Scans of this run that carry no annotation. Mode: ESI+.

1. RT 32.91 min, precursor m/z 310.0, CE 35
ms2 <- data.frame(mz = c(282.0, 267.9, 247.1, 246.1, 245.2, 244.1, 211.2, 209.1, 208.1, 204.0, 202.0, 177.0),
  intensity = c(100, 54, 9, 59, 7, 31, 4, 6, 5, 20, 10, 7))

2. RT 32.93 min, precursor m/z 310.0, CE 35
ms2 <- data.frame(mz = c(282.0, 267.9, 247.1, 246.1, 245.2, 244.1, 240.0, 211.1, 209.2, 208.1, 204.1, 202.0, 177.0),
  intensity = c(100, 53, 9, 55, 6, 28, 3, 3, 6, 5, 19, 9, 6))

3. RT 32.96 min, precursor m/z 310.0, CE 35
ms2 <- data.frame(mz = c(282.0, 267.9, 247.1, 246.1, 245.2, 244.1, 209.1, 208.1, 204.1, 202.0, 177.0, 174.9),
  intensity = c(100, 54, 8, 55, 7, 27, 6, 5, 19, 9, 5, 3))

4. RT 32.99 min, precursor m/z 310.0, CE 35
ms2 <- data.frame(mz = c(282.0, 268.0, 247.1, 246.1, 245.2, 244.1, 211.1, 209.1, 208.1, 204.0, 202.0, 177.1, 174.9),
  intensity = c(100, 56, 9, 54, 7, 28, 3, 6, 5, 20, 10, 6, 3))

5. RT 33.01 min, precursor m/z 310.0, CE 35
ms2 <- data.frame(mz = c(282.0, 268.0, 247.1, 246.1, 245.2, 244.1, 240.0, 211.1, 209.1, 208.1, 204.0, 202.0, 176.9),
  intensity = c(100, 53, 8, 55, 7, 29, 3, 3, 5, 5, 19, 10, 6))

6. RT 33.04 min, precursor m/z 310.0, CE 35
ms2 <- data.frame(mz = c(282.0, 268.0, 247.1, 246.1, 245.1, 244.1, 209.1, 208.1, 204.1, 202.0, 177.0, 175.1),
  intensity = c(100, 55, 9, 57, 6, 30, 7, 4, 18, 9, 6, 3))

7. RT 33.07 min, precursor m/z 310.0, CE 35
ms2 <- data.frame(mz = c(282.0, 267.9, 247.1, 246.1, 245.2, 244.1, 240.0, 211.1, 209.1, 208.1, 204.0, 202.0, 177.1),
  intensity = c(100, 56, 8, 58, 8, 28, 3, 3, 6, 4, 18, 9, 5))

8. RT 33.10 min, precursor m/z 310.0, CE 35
ms2 <- data.frame(mz = c(282.0, 267.9, 247.1, 246.1, 245.2, 244.1, 209.1, 208.0, 204.0, 202.1, 176.9),
  intensity = c(100, 55, 8, 56, 7, 28, 6, 5, 21, 9, 6))

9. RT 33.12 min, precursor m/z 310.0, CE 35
ms2 <- data.frame(mz = c(282.0, 267.9, 247.2, 246.1, 245.2, 244.1, 211.1, 209.1, 208.1, 204.0, 202.0, 177.1),
  intensity = c(100, 54, 9, 56, 7, 29, 3, 6, 4, 19, 10, 5))

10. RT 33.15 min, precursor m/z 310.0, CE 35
ms2 <- data.frame(mz = c(282.0, 267.9, 247.1, 246.1, 245.0, 244.1, 240.0, 210.1, 209.1, 208.1, 204.0, 202.1, 176.9),
  intensity = c(100, 54, 8, 58, 5, 29, 3, 3, 6, 5, 19, 9, 6))

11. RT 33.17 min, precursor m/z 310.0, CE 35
ms2 <- data.frame(mz = c(282.0, 267.9, 247.2, 246.1, 245.3, 244.1, 240.0, 209.1, 208.1, 204.0, 202.0, 177.0, 175.1),
  intensity = c(100, 51, 8, 56, 8, 29, 3, 6, 4, 19, 9, 5, 3))

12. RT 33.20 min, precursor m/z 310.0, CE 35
ms2 <- data.frame(mz = c(282.0, 267.9, 247.1, 246.1, 245.2, 244.1, 240.0, 211.1, 209.1, 208.1, 204.0, 202.0, 177.1),
  intensity = c(100, 53, 8, 56, 7, 30, 3, 3, 6, 5, 20, 9, 6))

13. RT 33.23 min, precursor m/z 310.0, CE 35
ms2 <- data.frame(mz = c(282.0, 268.0, 247.1, 246.1, 245.2, 244.1, 240.1, 209.1, 208.1, 204.1, 202.0, 177.0, 175.1),
  intensity = c(100, 51, 9, 55, 6, 29, 3, 7, 6, 19, 9, 5, 3))

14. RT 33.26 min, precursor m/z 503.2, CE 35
ms2 <- data.frame(mz = c(486.3, 485.2, 457.2, 443.2, 441.2, 415.3, 401.2, 387.2, 331.2, 259.2, 258.0, 241.1, 201.1, 184.0),
  intensity = c(42, 82, 33, 100, 24, 30, 60, 44, 55, 43, 19, 18, 73, 85))

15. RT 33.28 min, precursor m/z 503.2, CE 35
ms2 <- data.frame(mz = c(486.2, 485.2, 457.3, 443.3, 441.2, 415.2, 401.2, 387.1, 331.2, 259.1, 258.0, 241.1, 201.1, 184.0),
  intensity = c(39, 75, 31, 100, 31, 27, 58, 50, 60, 43, 21, 18, 75, 85))

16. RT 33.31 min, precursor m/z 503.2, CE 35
ms2 <- data.frame(mz = c(486.3, 485.2, 457.3, 443.2, 441.3, 427.2, 415.2, 401.2, 387.2, 331.2, 259.1, 258.0, 201.1, 184.0),
  intensity = c(41, 94, 37, 100, 28, 19, 34, 53, 50, 61, 49, 22, 78, 94))

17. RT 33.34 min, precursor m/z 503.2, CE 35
ms2 <- data.frame(mz = c(486.3, 485.2, 457.2, 443.3, 441.3, 415.3, 401.2, 387.2, 373.2, 331.2, 259.2, 258.0, 201.1, 184.1),
  intensity = c(41, 88, 33, 100, 24, 31, 56, 44, 18, 55, 44, 20, 69, 79))

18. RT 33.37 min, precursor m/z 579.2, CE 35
ms2 <- data.frame(mz = c(433.0, 271.1),
  intensity = c(8, 100))

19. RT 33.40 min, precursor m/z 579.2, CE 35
ms2 <- data.frame(mz = c(433.1, 271.1),
  intensity = c(8, 100))

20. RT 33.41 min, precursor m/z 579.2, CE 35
ms2 <- data.frame(mz = c(433.0, 271.1),
  intensity = c(9, 100))

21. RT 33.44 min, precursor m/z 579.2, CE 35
ms2 <- data.frame(mz = c(433.1, 271.1),
  intensity = c(8, 100))

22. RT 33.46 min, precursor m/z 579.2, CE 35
ms2 <- data.frame(mz = c(433.1, 271.1),
  intensity = c(8, 100))

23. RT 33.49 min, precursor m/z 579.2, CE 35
ms2 <- data.frame(mz = c(433.1, 271.1),
  intensity = c(8, 100))

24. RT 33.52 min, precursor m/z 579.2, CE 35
ms2 <- data.frame(mz = c(433.1, 271.1),
  intensity = c(8, 100))

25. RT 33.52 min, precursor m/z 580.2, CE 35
ms2 <- data.frame(mz = c(434.1, 433.1, 272.1, 271.2),
  intensity = c(12, 5, 99, 100))

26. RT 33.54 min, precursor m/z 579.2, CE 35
ms2 <- data.frame(mz = c(433.1, 271.1),
  intensity = c(8, 100))

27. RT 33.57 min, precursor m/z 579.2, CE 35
ms2 <- data.frame(mz = c(433.1, 271.1),
  intensity = c(8, 100))

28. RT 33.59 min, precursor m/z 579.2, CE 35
ms2 <- data.frame(mz = c(433.1, 271.1),
  intensity = c(8, 100))

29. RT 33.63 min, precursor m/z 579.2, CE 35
ms2 <- data.frame(mz = c(433.1, 271.1),
  intensity = c(8, 100))

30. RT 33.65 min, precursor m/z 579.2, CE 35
ms2 <- data.frame(mz = c(433.1, 271.1),
  intensity = c(9, 100))

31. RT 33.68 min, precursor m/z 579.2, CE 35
ms2 <- data.frame(mz = c(433.1, 367.3, 271.1),
  intensity = c(8, 3, 100))

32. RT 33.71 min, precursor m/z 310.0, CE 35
ms2 <- data.frame(mz = c(282.0, 268.0, 247.1, 246.1, 245.2, 244.0, 211.1, 209.1, 208.1, 204.1, 202.0, 177.0, 175.0),
  intensity = c(100, 52, 8, 58, 7, 28, 3, 7, 5, 20, 11, 7, 3))

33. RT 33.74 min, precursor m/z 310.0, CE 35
ms2 <- data.frame(mz = c(282.0, 267.9, 247.2, 246.1, 245.2, 244.1, 240.0, 209.1, 208.1, 204.0, 202.0, 177.0),
  intensity = c(100, 54, 9, 55, 8, 30, 3, 6, 5, 19, 9, 5))

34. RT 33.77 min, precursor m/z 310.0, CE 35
ms2 <- data.frame(mz = c(282.0, 268.0, 247.1, 246.1, 245.2, 244.1, 209.1, 208.1, 204.1, 202.0, 177.0, 175.1),
  intensity = c(100, 53, 8, 55, 7, 27, 6, 5, 17, 10, 5, 4))

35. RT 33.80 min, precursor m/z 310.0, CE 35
ms2 <- data.frame(mz = c(282.0, 267.9, 247.1, 246.1, 245.2, 244.0, 210.1, 209.1, 208.1, 204.0, 202.0, 177.1, 175.0),
  intensity = c(100, 56, 8, 56, 8, 28, 3, 6, 5, 20, 9, 5, 3))

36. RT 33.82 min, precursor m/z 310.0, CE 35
ms2 <- data.frame(mz = c(282.0, 267.9, 247.1, 246.1, 245.1, 244.1, 211.1, 210.2, 209.1, 208.1, 204.0, 202.0, 177.0, 175.0),
  intensity = c(100, 54, 9, 57, 8, 29, 3, 3, 7, 5, 19, 10, 6, 3))

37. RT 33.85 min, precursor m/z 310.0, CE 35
ms2 <- data.frame(mz = c(282.0, 267.9, 247.1, 246.1, 245.2, 244.1, 240.0, 209.1, 208.1, 204.0, 202.1, 177.0),
  intensity = c(100, 55, 8, 57, 7, 28, 4, 6, 5, 19, 10, 6))

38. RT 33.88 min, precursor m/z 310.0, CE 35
ms2 <- data.frame(mz = c(282.0, 267.9, 247.1, 246.1, 245.2, 244.1, 209.2, 208.1, 204.0, 202.1, 177.0, 175.0),
  intensity = c(100, 57, 9, 57, 8, 29, 6, 5, 21, 9, 5, 3))

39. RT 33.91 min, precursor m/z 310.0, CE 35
ms2 <- data.frame(mz = c(282.0, 268.0, 247.1, 246.1, 245.2, 244.1, 209.2, 208.1, 204.1, 202.1, 177.0),
  intensity = c(100, 56, 9, 57, 8, 29, 7, 5, 19, 10, 7))

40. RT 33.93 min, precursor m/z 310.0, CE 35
ms2 <- data.frame(mz = c(282.0, 267.9, 247.1, 246.1, 245.2, 244.1, 240.0, 211.2, 209.1, 208.1, 204.1, 202.0, 177.0),
  intensity = c(100, 51, 8, 56, 8, 27, 3, 3, 6, 5, 19, 10, 5))

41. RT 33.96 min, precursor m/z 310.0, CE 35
ms2 <- data.frame(mz = c(282.0, 267.9, 247.1, 246.1, 245.1, 244.1, 211.1, 210.0, 209.1, 208.1, 203.9, 202.1, 177.0, 175.1),
  intensity = c(100, 57, 10, 59, 6, 30, 3, 3, 6, 6, 19, 10, 5, 3))

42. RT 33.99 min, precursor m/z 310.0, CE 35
ms2 <- data.frame(mz = c(282.0, 268.0, 247.1, 246.0, 245.1, 244.1, 240.0, 209.1, 208.1, 204.0, 202.0, 177.1),
  intensity = c(100, 56, 9, 58, 6, 28, 3, 7, 5, 19, 10, 6))

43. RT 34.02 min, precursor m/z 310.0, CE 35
ms2 <- data.frame(mz = c(282.0, 267.9, 247.1, 246.1, 245.1, 244.1, 240.0, 211.1, 209.1, 208.1, 204.0, 202.0, 176.9),
  intensity = c(100, 54, 8, 58, 7, 30, 3, 3, 6, 5, 20, 9, 6))

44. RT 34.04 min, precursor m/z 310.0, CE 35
ms2 <- data.frame(mz = c(282.0, 267.9, 247.1, 246.1, 245.2, 244.0, 209.1, 208.1, 204.0, 202.0, 177.0),
  intensity = c(100, 55, 8, 57, 7, 29, 6, 5, 20, 9, 6))

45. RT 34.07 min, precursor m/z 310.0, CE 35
ms2 <- data.frame(mz = c(282.0, 267.9, 247.1, 246.1, 245.2, 244.1, 240.0, 211.1, 210.2, 209.1, 208.1, 204.1, 202.1, 177.0),
  intensity = c(100, 54, 8, 59, 8, 31, 3, 3, 3, 6, 5, 20, 10, 6))

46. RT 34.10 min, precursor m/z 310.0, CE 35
ms2 <- data.frame(mz = c(282.0, 267.9, 247.1, 246.1, 245.2, 244.1, 211.2, 209.1, 208.1, 203.9, 202.1, 177.1),
  intensity = c(100, 53, 8, 58, 7, 31, 4, 6, 5, 19, 10, 5))

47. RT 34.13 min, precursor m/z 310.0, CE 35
ms2 <- data.frame(mz = c(282.0, 267.9, 247.2, 246.1, 245.1, 244.0, 240.0, 209.2, 208.1, 204.0, 202.0, 177.0),
  intensity = c(100, 54, 8, 58, 5, 28, 3, 6, 5, 18, 9, 5))

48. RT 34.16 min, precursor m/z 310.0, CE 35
ms2 <- data.frame(mz = c(282.0, 267.9, 247.1, 246.1, 245.2, 244.1, 239.9, 211.1, 209.1, 208.1, 204.0, 202.0, 177.0, 175.0),
  intensity = c(100, 53, 8, 55, 8, 29, 3, 3, 7, 5, 19, 10, 6, 3))

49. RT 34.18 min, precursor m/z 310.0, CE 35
ms2 <- data.frame(mz = c(282.0, 268.0, 247.1, 246.1, 245.2, 244.0, 209.1, 208.1, 204.0, 202.0, 177.0),
  intensity = c(100, 53, 8, 56, 7, 27, 6, 4, 19, 9, 5))

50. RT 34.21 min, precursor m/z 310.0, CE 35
ms2 <- data.frame(mz = c(282.0, 267.9, 247.0, 246.1, 245.1, 244.1, 240.0, 209.1, 208.1, 204.0, 202.1, 177.0),
  intensity = c(100, 53, 8, 58, 6, 28, 3, 6, 5, 21, 9, 6))

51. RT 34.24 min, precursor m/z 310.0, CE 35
ms2 <- data.frame(mz = c(282.0, 268.0, 247.1, 246.1, 245.2, 244.1, 211.1, 209.1, 208.1, 204.0, 202.0, 177.1, 175.0),
  intensity = c(100, 53, 8, 58, 8, 28, 3, 7, 5, 20, 11, 6, 3))

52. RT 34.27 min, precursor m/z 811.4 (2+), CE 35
ms2 <- data.frame(mz = c(1222.6, 1165.6, 1164.5, 1066.6, 1065.5, 793.7, 789.1, 788.3, 737.5, 736.7, 723.1, 681.1, 680.2, 666.2),
  intensity = c(7, 16, 12, 7, 7, 9, 8, 20, 29, 100, 15, 14, 60, 13))

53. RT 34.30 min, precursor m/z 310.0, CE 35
ms2 <- data.frame(mz = c(282.0, 267.9, 247.1, 246.1, 245.2, 244.0, 239.9, 211.0, 209.1, 208.2, 204.0, 202.0, 177.0),
  intensity = c(100, 54, 8, 55, 9, 30, 4, 3, 7, 5, 17, 9, 6))

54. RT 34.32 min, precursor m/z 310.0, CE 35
ms2 <- data.frame(mz = c(282.0, 268.1, 247.1, 246.1, 245.1, 244.1, 240.0, 209.2, 208.1, 204.0, 202.1, 177.1),
  intensity = c(100, 52, 9, 57, 5, 28, 3, 5, 5, 19, 8, 5))

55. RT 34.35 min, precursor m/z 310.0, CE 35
ms2 <- data.frame(mz = c(282.0, 268.0, 247.1, 246.1, 245.2, 244.1, 240.0, 209.1, 208.1, 204.0, 202.0, 177.1),
  intensity = c(100, 55, 8, 56, 6, 28, 3, 6, 5, 20, 9, 5))

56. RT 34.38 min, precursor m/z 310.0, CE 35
ms2 <- data.frame(mz = c(282.0, 267.9, 247.1, 246.0, 245.2, 244.0, 211.1, 210.0, 209.1, 208.1, 204.0, 202.0, 177.1),
  intensity = c(100, 52, 7, 54, 8, 27, 3, 3, 5, 4, 19, 10, 5))

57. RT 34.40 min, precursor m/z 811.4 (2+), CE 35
ms2 <- data.frame(mz = c(1222.5, 1165.6, 1164.5, 1066.6, 1065.5, 793.3, 788.3, 737.5, 736.7, 722.7, 680.5, 679.8, 666.6, 665.9),
  intensity = c(6, 15, 12, 6, 6, 6, 17, 24, 100, 14, 36, 19, 9, 7))

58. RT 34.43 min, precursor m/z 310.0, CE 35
ms2 <- data.frame(mz = c(282.0, 268.0, 247.1, 246.1, 245.1, 244.1, 210.1, 209.1, 208.1, 204.0, 202.0, 177.0, 175.0),
  intensity = c(100, 54, 8, 57, 6, 30, 3, 6, 5, 19, 11, 6, 3))

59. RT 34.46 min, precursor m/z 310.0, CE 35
ms2 <- data.frame(mz = c(282.0, 267.9, 247.1, 246.1, 245.2, 244.1, 209.1, 208.1, 204.0, 202.1, 177.0),
  intensity = c(100, 55, 8, 58, 7, 28, 6, 5, 18, 9, 6))

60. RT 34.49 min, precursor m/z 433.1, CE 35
ms2 <- data.frame(mz = c(271.1),
  intensity = c(100))

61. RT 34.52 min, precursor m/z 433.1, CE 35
ms2 <- data.frame(mz = c(271.1),
  intensity = c(100))

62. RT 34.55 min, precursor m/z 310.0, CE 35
ms2 <- data.frame(mz = c(282.0, 267.9, 247.1, 246.1, 245.2, 244.1, 211.1, 209.1, 208.2, 204.0, 202.0, 177.0),
  intensity = c(100, 55, 8, 57, 8, 31, 3, 6, 5, 21, 10, 6))

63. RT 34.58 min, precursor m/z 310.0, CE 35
ms2 <- data.frame(mz = c(282.0, 268.0, 247.1, 246.1, 245.2, 244.0, 211.2, 209.2, 208.1, 204.0, 202.0, 177.0, 175.1),
  intensity = c(100, 53, 8, 56, 6, 30, 4, 6, 5, 20, 9, 6, 3))

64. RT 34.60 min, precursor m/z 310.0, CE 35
ms2 <- data.frame(mz = c(282.0, 268.0, 247.1, 246.1, 245.1, 244.1, 240.0, 211.1, 209.1, 208.1, 204.0, 202.0, 177.0),
  intensity = c(100, 53, 7, 59, 7, 29, 3, 3, 6, 5, 18, 9, 5))

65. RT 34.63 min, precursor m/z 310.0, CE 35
ms2 <- data.frame(mz = c(282.0, 267.9, 247.1, 246.1, 245.2, 244.1, 209.1, 208.1, 204.0, 202.0, 177.0),
  intensity = c(100, 54, 8, 55, 7, 28, 6, 6, 20, 10, 5))

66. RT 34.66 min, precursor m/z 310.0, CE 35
ms2 <- data.frame(mz = c(282.0, 267.9, 247.1, 246.1, 245.2, 244.1, 211.1, 210.1, 209.1, 208.1, 204.0, 202.0, 177.0, 175.0),
  intensity = c(100, 51, 9, 56, 8, 29, 3, 3, 6, 4, 19, 10, 5, 3))

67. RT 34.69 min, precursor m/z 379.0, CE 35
ms2 <- data.frame(mz = c(311.0, 310.0),
  intensity = c(100, 30))

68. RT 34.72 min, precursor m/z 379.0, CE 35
ms2 <- data.frame(mz = c(311.0, 310.0),
  intensity = c(100, 31))

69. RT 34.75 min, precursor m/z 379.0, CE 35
ms2 <- data.frame(mz = c(311.0, 310.0),
  intensity = c(100, 30))

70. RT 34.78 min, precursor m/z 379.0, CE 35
ms2 <- data.frame(mz = c(311.0, 310.0),
  intensity = c(100, 30))

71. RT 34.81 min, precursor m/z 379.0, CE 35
ms2 <- data.frame(mz = c(311.0, 310.0),
  intensity = c(100, 31))

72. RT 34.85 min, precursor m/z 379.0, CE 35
ms2 <- data.frame(mz = c(311.0, 310.0),
  intensity = c(100, 31))

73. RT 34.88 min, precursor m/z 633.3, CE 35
ms2 <- data.frame(mz = c(605.3, 472.3, 471.3, 421.2, 365.1),
  intensity = c(3, 7, 100, 3, 5))

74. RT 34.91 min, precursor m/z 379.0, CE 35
ms2 <- data.frame(mz = c(311.0, 310.0),
  intensity = c(100, 29))

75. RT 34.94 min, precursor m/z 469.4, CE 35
ms2 <- data.frame(mz = c(460.9, 459.9, 451.1, 428.4, 423.1, 409.1, 406.3, 401.1, 400.3, 335.1, 333.0, 315.7, 289.1, 283.3),
  intensity = c(17, 33, 42, 16, 31, 18, 27, 55, 100, 52, 28, 15, 20, 20))

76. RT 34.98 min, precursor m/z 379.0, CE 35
ms2 <- data.frame(mz = c(311.0, 310.0),
  intensity = c(100, 31))

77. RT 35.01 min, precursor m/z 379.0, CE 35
ms2 <- data.frame(mz = c(311.0, 310.0),
  intensity = c(100, 31))

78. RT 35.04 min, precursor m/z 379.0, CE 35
ms2 <- data.frame(mz = c(311.0, 310.1),
  intensity = c(100, 37))

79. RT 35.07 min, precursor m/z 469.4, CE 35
ms2 <- data.frame(mz = c(460.0, 453.5, 452.0, 450.9, 439.5, 433.1, 428.9, 423.2, 400.9, 388.4, 335.2, 333.1, 324.5, 317.3),
  intensity = c(63, 39, 84, 55, 27, 45, 30, 75, 100, 57, 94, 62, 42, 55))

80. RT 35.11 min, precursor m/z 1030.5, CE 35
ms2 <- data.frame(mz = c(1012.3, 994.4, 980.3, 962.3, 883.5, 874.0, 850.2, 308.2),
  intensity = c(100, 5, 58, 3, 4, 4, 3, 3))

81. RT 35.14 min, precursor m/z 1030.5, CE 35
ms2 <- data.frame(mz = c(1012.3, 994.2, 980.2, 868.4, 850.5, 764.4),
  intensity = c(100, 4, 65, 5, 5, 6))

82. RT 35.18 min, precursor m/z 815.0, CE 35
ms2 <- data.frame(mz = c(619.1, 617.1, 534.0, 532.0, 457.6, 456.8, 455.6, 440.0, 439.1, 438.0, 346.0, 344.0, 341.9, 242.1),
  intensity = c(7, 5, 14, 10, 10, 4, 11, 100, 16, 75, 16, 17, 3, 9))

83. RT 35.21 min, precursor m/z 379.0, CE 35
ms2 <- data.frame(mz = c(311.0, 310.0),
  intensity = c(100, 30))

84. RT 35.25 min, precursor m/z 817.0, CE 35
ms2 <- data.frame(mz = c(619.2, 536.0, 534.0, 459.6, 457.5, 455.4, 442.0, 441.0, 439.9, 438.0, 348.1, 346.0, 344.0, 242.1),
  intensity = c(5, 6, 11, 5, 13, 5, 38, 12, 100, 24, 7, 13, 8, 6))

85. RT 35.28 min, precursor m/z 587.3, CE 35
ms2 <- data.frame(mz = c(569.3, 518.3, 517.3, 489.3, 471.4, 432.4, 431.2, 426.3, 425.3, 407.3, 387.2, 355.2, 351.3, 259.2),
  intensity = c(17, 7, 100, 38, 3, 4, 90, 5, 77, 9, 7, 5, 9, 10))

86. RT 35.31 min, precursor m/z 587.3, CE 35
ms2 <- data.frame(mz = c(569.3, 518.3, 517.3, 489.3, 471.4, 443.3, 431.3, 426.3, 425.3, 407.3, 387.3, 355.2, 351.3, 259.1),
  intensity = c(18, 9, 100, 37, 5, 4, 62, 6, 64, 9, 6, 4, 9, 9))

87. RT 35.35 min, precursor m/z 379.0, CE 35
ms2 <- data.frame(mz = c(311.0, 310.0),
  intensity = c(100, 30))

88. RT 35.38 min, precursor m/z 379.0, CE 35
ms2 <- data.frame(mz = c(311.0, 310.0),
  intensity = c(100, 31))

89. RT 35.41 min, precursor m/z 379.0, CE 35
ms2 <- data.frame(mz = c(311.0, 310.0),
  intensity = c(100, 30))

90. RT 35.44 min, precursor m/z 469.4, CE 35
ms2 <- data.frame(mz = c(460.5, 459.7, 457.4, 451.2, 440.5, 433.2, 422.9, 410.6, 401.1, 400.3, 393.3, 388.3, 387.6, 333.0),
  intensity = c(72, 72, 54, 94, 49, 30, 100, 45, 47, 86, 42, 32, 47, 96))

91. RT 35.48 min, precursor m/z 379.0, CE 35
ms2 <- data.frame(mz = c(311.0, 310.0),
  intensity = c(100, 31))

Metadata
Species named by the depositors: Jatropha curcas
MS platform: LTQ-FT (Thermo Fisher Scientific)
Sample: isolate: KDRI2022_MSR1_SSP003; organism: Jatropha curcas; tissue: leaf
Study: Jatropha curcas leaf metabolite analysis
